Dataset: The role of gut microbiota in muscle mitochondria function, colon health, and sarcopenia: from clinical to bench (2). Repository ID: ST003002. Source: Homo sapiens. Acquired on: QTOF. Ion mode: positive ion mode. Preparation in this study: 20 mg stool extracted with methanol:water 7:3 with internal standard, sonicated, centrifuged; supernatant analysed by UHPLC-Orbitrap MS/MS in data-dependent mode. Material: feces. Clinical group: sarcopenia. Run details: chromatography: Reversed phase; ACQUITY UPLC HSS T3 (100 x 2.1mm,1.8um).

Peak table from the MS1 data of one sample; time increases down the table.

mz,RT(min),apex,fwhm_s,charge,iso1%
89.060,7.12,2.9e2,7,-,-
351.214,7.14,7.7e2,24,-,-
613.298,7.16,3.2e2,5,-,-
615.313,7.17,1.1e3,4,1,48
414.319,7.17,5.5e2,8,-,-
237.184,7.17,2.9e2,5,-,-
255.195,7.19,4.3e2,8,-,-
364.270,7.19,2.9e2,5,-,-
529.889,7.21,3.5e2,40,-,-
286.238,7.21,3.2e2,3,-,-
299.278,7.22,2.5e2,2,-,-
323.183,7.22,2.4e2,3,-,-
803.541,7.22,1.1e3,3,1,51
373.274,7.22,9.2e2,3,-,-
382.294,7.22,2.9e2,3,-,-
288.290,7.23,5.9e2,13,-,-
429.239,7.23,4.8e2,2,-,-
458.363,7.23,4.7e2,2,-,-
355.264,7.23,4.1e2,3,-,-
318.300,7.24,7.7e2,4,-,-
581.238,7.24,4.4e2,5,-,-
517.386,7.25,1.4e3,2,1,28
621.326,7.25,7.6e2,4,-,-
495.330,7.25,2.4e2,5,-,-
477.393,7.26,1.5e3,3,1,41
723.385,7.26,5.8e2,3,-,-
533.306,7.26,2.8e2,4,-,-
349.083,7.27,1.2e3,4,-,-
251.107,7.27,6.0e2,3,-,-
638.274,7.28,7.6e2,2,-,-
275.107,7.28,7.2e2,3,-,-
107.967,7.28,3.3e2,11,-,-
335.219,7.29,8.7e2,20,-,-
124.024,7.31,7.3e2,22,-,-
305.173,7.31,4.1e2,6,-,-
535.269,7.31,9.9e2,33,1,38
333.203,7.31,8.2e2,23,-,-
453.320,7.31,6.7e2,3,-,-
104.993,7.31,4.9e2,12,-,-
258.279,7.31,3.9e2,3,-,-
390.357,7.32,1.5e3,4,1,25
256.964,7.32,1.1e3,23,-,-
369.347,7.32,1.0e3,4,-,-
438.321,7.32,8.4e2,5,-,-
142.976,7.32,5.5e2,38,-,-
338.968,7.32,3.8e2,18,-,-
237.184,7.32,2.9e2,6,-,-
157.018,7.33,7.6e2,23,-,-
389.268,7.33,5.9e2,4,-,-
392.315,7.33,3.4e2,2,-,-
163.133,7.34,4.9e2,23,-,-
95.086,7.34,2.7e2,6,-,-
437.193,7.35,1.1e3,3,1,35
432.237,7.35,8.1e2,3,-,-
119.085,7.35,5.9e2,3,-,-
513.319,7.35,5.2e2,6,-,-
180.978,7.36,1.2e3,22,-,-
556.362,7.36,8.8e2,3,-,-
262.981,7.36,4.5e2,20,-,-
315.253,7.36,4.3e2,3,-,-
453.167,7.36,3.4e2,3,-,-
337.235,7.36,5.6e2,12,-,-
228.129,7.36,5.4e2,23,-,-
158.997,7.36,3.8e2,21,-,-
479.336,7.36,3.2e2,5,-,-
414.321,7.37,1.6e3,4,1,28
444.368,7.37,9.9e2,4,1,28
307.189,7.37,3.8e2,11,-,-
130.159,7.38,3.5e2,42,-,-
221.154,7.38,2.6e2,4,-,-
372.310,7.39,1.1e3,7,-,-
291.194,7.39,7.3e2,24,-,-
465.281,7.39,4.5e2,3,-,-
584.257,7.39,3.8e2,2,-,-
369.225,7.39,3.1e2,2,-,-
497.346,7.39,2.9e2,5,-,-
349.198,7.40,3.8e2,15,-,-
157.974,7.41,4.2e2,23,-,-
364.269,7.41,3.6e2,14,-,-
330.263,7.41,2.8e2,3,-,-
269.211,7.41,9.1e2,17,-,-
309.205,7.41,6.0e2,14,-,-
89.060,7.42,3.1e2,7,-,-
297.242,7.43,7.2e2,9,-,-
279.232,7.43,4.1e2,8,-,-
587.284,7.44,1.6e3,3,1,31
484.363,7.44,7.2e2,4,-,-
535.323,7.44,5.7e2,9,-,-
81.070,7.44,3.7e2,12,-,-
329.006,7.44,3.3e2,3,-,-
327.007,7.44,3.3e2,3,-,-
465.281,7.45,4.4e2,2,-,-
440.336,7.46,1.0e3,5,1,36
517.312,7.46,7.0e2,15,-,-
807.570,7.46,6.1e2,3,-,-
521.343,7.46,4.2e2,12,-,-
495.330,7.46,3.8e2,19,-,-
438.358,7.46,3.4e2,4,-,-
592.320,7.46,3.1e2,5,-,-
515.295,7.46,2.9e2,6,-,-
449.287,7.46,4.9e2,19,-,-
533.306,7.46,4.3e2,13,-,-
447.271,7.46,4.2e2,19,-,-
95.086,7.46,3.0e2,2,-,-
530.344,7.47,1.3e3,3,1,33
472.341,7.47,6.6e2,3,-,-
475.303,7.47,4.9e2,7,-,-
490.352,7.47,4.6e2,2,-,-
714.301,7.47,3.6e2,2,-,-
415.281,7.48,7.4e2,4,-,-
473.286,7.48,4.6e2,7,-,-
491.297,7.48,4.0e2,15,-,-
605.233,7.48,3.9e2,3,-,-
619.311,7.48,3.9e2,2,-,-
537.338,7.48,2.4e2,4,-,-
355.263,7.50,7.8e2,3,-,-
603.220,7.50,6.9e2,3,-,-
637.156,7.50,4.9e2,2,-,-
547.360,7.50,3.2e2,3,-,-
561.339,7.50,2.5e2,3,-,-
413.266,7.51,1.5e3,3,1,26
429.239,7.51,1.3e3,3,-,-
408.310,7.51,1.2e3,3,-,-
888.519,7.51,8.8e2,3,1,59
781.558,7.51,5.1e2,2,-,-
286.274,7.52,7.8e2,7,-,-
519.328,7.53,1.2e3,8,1,30
807.484,7.53,8.0e2,3,-,-
515.369,7.54,7.3e2,3,-,-
375.289,7.55,8.0e2,3,-,-
493.388,7.55,7.6e2,3,-,-
477.320,7.56,3.4e2,7,-,-
768.536,7.57,1.5e3,2,1,44
421.317,7.57,7.7e2,3,-,-
407.301,7.57,5.1e2,2,-,-
789.465,7.57,4.7e2,2,-,-
474.226,7.58,5.9e2,2,-,-
371.326,7.59,3.8e2,2,-,-
438.352,7.60,4.5e2,4,-,-
163.133,7.61,3.1e2,6,-,-
437.348,7.61,8.9e2,3,-,-
479.336,7.61,3.8e2,11,-,-
311.221,7.61,3.3e2,2,-,-
333.203,7.61,3.2e2,2,-,-
449.287,7.62,3.8e2,5,-,-
328.248,7.62,3.5e2,2,-,-
498.243,7.64,5.7e2,3,-,-
880.558,7.64,4.6e2,3,-,-
426.261,7.64,4.4e2,2,-,-
690.564,7.64,3.9e2,4,-,-
309.258,7.65,1.3e3,4,1,23
337.252,7.66,6.0e2,4,-,-
885.510,7.66,4.4e2,4,-,-
901.480,7.66,3.7e2,2,-,-
351.338,7.66,3.5e2,2,-,-
694.140,7.68,2.6e2,5,-,-
416.335,7.69,4.8e2,7,-,-
535.322,7.69,3.6e2,5,-,-
384.310,7.70,1.0e3,5,-,-
397.271,7.70,4.1e2,5,-,-
535.269,7.70,4.0e2,2,-,-
480.212,7.71,7.3e2,3,-,-
91.055,7.72,1.1e3,4,-,-
460.269,7.73,9.0e2,4,-,-
846.440,7.73,8.6e2,2,-,-
851.394,7.73,8.2e2,2,-,-
107.086,7.73,6.4e2,4,-,-
295.117,7.73,6.2e2,3,-,-
473.264,7.73,5.3e2,2,-,-
714.492,7.73,5.1e2,3,-,-
751.437,7.74,6.2e2,2,-,-
397.200,7.74,4.7e2,3,-,-
446.253,7.74,3.8e2,3,-,-
322.273,7.75,9.1e2,3,-,-
337.235,7.76,1.5e3,4,-,-
420.341,7.76,3.4e2,2,-,-
330.264,7.77,5.4e2,5,-,-
491.297,7.77,3.3e2,3,-,-
473.287,7.78,3.2e2,9,-,-
411.250,7.79,1.6e3,3,-,-
371.258,7.79,1.3e3,3,-,-
427.223,7.79,4.8e2,2,-,-
859.566,7.80,7.8e2,3,1,47
346.259,7.80,4.4e2,21,-,-
521.344,7.80,3.6e2,15,-,-
431.315,7.80,6.3e2,4,-,-
311.221,7.80,4.6e2,22,-,-
479.336,7.80,4.5e2,17,-,-
130.159,7.80,3.9e2,18,-,-
497.346,7.80,3.9e2,6,-,-
519.328,7.81,9.6e2,9,1,30
449.326,7.81,8.6e2,3,-,-
581.238,7.81,7.7e2,4,-,-
291.194,7.81,6.7e2,21,-,-
365.353,7.81,6.4e2,4,-,-
471.308,7.81,5.9e2,5,-,-
477.320,7.81,3.9e2,8,-,-
535.322,7.81,3.5e2,7,-,-
583.253,7.82,9.5e2,3,-,-
582.244,7.82,7.0e2,4,-,-
413.305,7.82,3.0e2,2,-,-
191.143,7.83,7.4e2,3,-,-
328.285,7.83,5.2e2,5,-,-
337.235,7.84,1.5e3,5,1,24
302.306,7.84,1.5e3,16,1,22
333.203,7.84,5.9e2,19,-,-
295.227,7.85,9.1e2,18,-,-
441.370,7.85,7.6e2,2,-,-
535.269,7.85,4.5e2,16,-,-
457.367,7.85,1.3e3,3,1,32
480.212,7.85,9.7e2,3,1,46
421.346,7.85,7.0e2,3,-,-
279.232,7.85,5.7e2,21,-,-
362.265,7.85,5.6e2,2,-,-
322.274,7.86,8.9e2,2,-,-
446.326,7.86,4.2e2,6,-,-
95.086,7.86,3.5e2,9,-,-
413.266,7.87,3.4e2,6,-,-
297.242,7.88,1.2e3,13,-,-
517.313,7.88,5.1e2,18,-,-
328.248,7.88,4.4e2,21,-,-
81.070,7.88,3.6e2,9,-,-
304.300,7.89,9.5e2,4,-,-
124.024,7.90,7.1e2,19,-,-
251.201,7.90,6.7e2,18,-,-
309.205,7.90,4.6e2,20,-,-
256.964,7.90,1.1e3,17,-,-
157.974,7.90,4.7e2,21,-,-
529.889,7.90,4.6e2,20,-,-
351.214,7.92,6.1e2,13,-,-
209.154,7.93,1.3e3,4,-,-
324.290,7.93,6.7e2,3,-,-
321.240,7.93,6.2e2,16,-,-
517.349,7.93,4.3e2,6,-,-
364.280,7.94,4.9e2,3,-,-
142.976,7.95,5.4e2,22,-,-
349.200,7.95,4.8e2,10,-,-
107.967,7.95,3.9e2,11,-,-
158.997,7.95,3.5e2,10,-,-
526.431,7.95,2.4e2,3,-,-
119.085,7.95,9.6e2,3,-,-
453.167,7.95,7.4e2,3,-,-
418.176,7.95,6.1e2,5,-,-
107.070,7.95,2.3e2,5,-,-
335.219,7.96,1.1e3,15,-,-
262.981,7.96,4.9e2,13,-,-
163.133,7.96,4.6e2,21,-,-
338.968,7.96,4.5e2,12,-,-
180.978,7.97,1.3e3,14,-,-
517.386,7.97,1.0e3,4,-,-
327.337,7.97,4.0e2,5,-,-
332.279,7.97,3.9e2,12,-,-
477.393,7.98,1.2e3,3,1,45
495.404,7.98,6.4e2,3,-,-
442.352,8.00,1.1e3,3,-,-
462.259,8.00,7.2e2,4,-,-
319.224,8.00,6.9e2,15,-,-
104.993,8.00,6.0e2,13,-,-
281.247,8.01,1.2e3,18,-,-
314.268,8.01,6.7e2,17,-,-
468.331,8.02,7.2e2,2,-,-
449.287,8.02,3.3e2,4,-,-
473.287,8.03,4.2e2,4,-,-
777.474,8.04,7.9e2,2,-,-
105.070,8.05,9.5e2,7,-,-
91.055,8.05,4.8e2,4,-,-
383.330,8.05,3.9e2,4,-,-
189.163,8.05,7.3e2,6,-,-
163.148,8.05,6.8e2,5,-,-
987.723,8.05,3.8e2,3,-,-
77.039,8.05,3.1e2,3,-,-
175.148,8.05,2.8e2,6,-,-
187.148,8.06,9.9e2,4,-,-
81.070,8.06,9.4e2,6,-,-
119.085,8.06,7.7e2,5,-,-
121.101,8.06,5.8e2,7,-,-
161.133,8.06,5.4e2,5,-,-
95.086,8.07,1.0e3,6,-,-
367.299,8.07,9.4e2,5,-,-
149.132,8.07,9.3e2,5,-,-
107.086,8.07,6.5e2,5,-,-
575.361,8.07,5.0e2,3,-,-
205.158,8.07,4.8e2,4,-,-
135.117,8.07,4.6e2,6,-,-
385.310,8.07,3.9e2,3,-,-
93.070,8.07,3.8e2,5,-,-
333.109,8.08,1.3e3,4,-,-
482.400,8.08,8.1e2,6,1,33
133.102,8.08,5.5e2,4,-,-
127.112,8.08,3.1e2,4,-,-
79.055,8.08,3.0e2,6,-,-
437.193,8.10,1.4e3,3,1,27
516.352,8.10,1.1e3,5,1,44
311.127,8.10,4.6e2,2,-,-
415.211,8.10,1.1e3,3,-,-
475.304,8.10,1.1e3,6,-,-
457.292,8.10,6.1e2,3,-,-
243.211,8.10,3.1e2,3,-,-
300.290,8.11,9.5e2,7,-,-
519.328,8.12,1.0e3,6,1,33
409.342,8.12,8.0e2,3,-,-
459.344,8.12,7.5e2,3,-,-
823.541,8.12,6.3e2,2,-,-
561.339,8.12,2.7e2,3,-,-
339.268,8.13,9.8e2,3,-,-
521.344,8.13,6.8e2,6,1,45
277.180,8.13,5.4e2,3,-,-
517.312,8.13,4.9e2,8,-,-
545.343,8.13,4.7e2,21,-,-
471.308,8.14,7.5e2,3,-,-
560.367,8.14,7.2e2,3,-,-
563.354,8.14,5.2e2,4,-,-
535.322,8.14,2.9e2,3,-,-
473.286,8.14,2.8e2,3,-,-
547.359,8.15,8.9e2,5,-,-
466.352,8.15,8.3e2,3,-,-
892.549,8.15,6.9e2,3,-,-
251.201,8.15,3.4e2,7,-,-
299.258,8.15,3.3e2,2,-,-
515.297,8.15,3.0e2,3,-,-
449.287,8.16,6.7e2,6,-,-
439.364,8.16,5.3e2,6,-,-
311.221,8.16,4.6e2,7,-,-
591.317,8.16,4.5e2,11,-,-
341.352,8.16,2.8e2,2,-,-
953.777,8.17,7.5e2,2,-,-
479.336,8.17,3.6e2,9,-,-
119.085,8.18,3.5e2,3,-,-
298.246,8.18,2.5e2,3,-,-
317.057,8.19,5.3e2,2,-,-
157.974,8.19,5.1e2,7,-,-
261.092,8.19,5.1e2,3,-,-
701.370,8.20,8.7e2,3,-,-
157.018,8.20,6.0e2,8,-,-
529.889,8.20,4.0e2,7,-,-
163.133,8.20,4.8e2,5,-,-
328.248,8.20,3.6e2,6,-,-
256.964,8.21,9.9e2,6,-,-
101.950,8.21,9.6e2,6,-,-
339.250,8.21,6.3e2,3,-,-
335.218,8.21,4.1e2,4,-,-
107.967,8.21,3.7e2,5,-,-
140.002,8.22,1.4e3,7,-,-
180.978,8.22,1.1e3,6,-,-
319.224,8.22,1.0e3,6,-,-
205.143,8.22,7.1e2,6,-,-
104.993,8.22,6.4e2,5,-,-
293.211,8.22,5.4e2,7,-,-
262.981,8.22,5.2e2,5,-,-
351.214,8.22,3.4e2,5,-,-
314.269,8.23,7.8e2,8,-,-
124.024,8.23,5.7e2,6,-,-
340.285,8.23,5.7e2,3,-,-
362.266,8.23,4.0e2,2,-,-
321.240,8.23,3.7e2,7,-,-
338.968,8.23,3.0e2,2,-,-
297.242,8.24,1.4e3,7,-,-
281.247,8.24,1.0e3,7,-,-
279.232,8.24,1.0e3,7,-,-
142.976,8.24,6.0e2,5,-,-
309.205,8.24,4.2e2,6,-,-
130.159,8.24,3.5e2,5,-,-
295.226,8.25,5.6e2,8,-,-
269.211,8.25,3.3e2,6,-,-
332.280,8.25,3.1e2,2,-,-
418.389,8.25,6.5e2,4,-,-
500.259,8.26,1.5e3,2,-,-
401.342,8.26,4.1e2,2,-,-
470.325,8.26,3.8e2,3,-,-
929.478,8.28,6.1e2,4,1,63
868.513,8.29,2.4e2,2,-,-
375.289,8.30,1.0e3,4,-,-
841.509,8.30,3.6e2,2,-,-
526.431,8.30,2.4e2,3,-,-
339.268,8.30,1.1e3,4,-,-
889.486,8.30,5.7e2,3,1,89
478.294,8.31,6.7e2,2,-,-
436.282,8.33,4.0e2,2,-,-
300.291,8.33,3.5e2,4,-,-
373.274,8.35,1.4e3,3,1,29
803.540,8.35,9.7e2,2,-,-
355.263,8.35,8.1e2,3,-,-
563.351,8.35,5.1e2,3,-,-
830.641,8.35,4.3e2,3,-,-
477.316,8.35,1.0e3,4,1,36
547.360,8.35,1.0e3,5,1,31
850.608,8.35,8.7e2,2,1,61
501.318,8.35,6.6e2,14,-,-
472.342,8.35,6.5e2,6,-,-
339.251,8.35,6.2e2,2,-,-
549.374,8.35,5.4e2,7,-,-
448.342,8.35,4.1e2,4,-,-
476.306,8.36,1.4e3,3,-,-
897.674,8.36,1.1e3,2,1,88
522.355,8.36,7.3e2,4,1,51
828.628,8.36,4.9e2,2,-,-
562.349,8.36,4.4e2,2,-,-
503.332,8.36,3.1e2,4,-,-
520.338,8.37,1.5e3,3,1,47
542.321,8.37,6.1e2,2,-,-
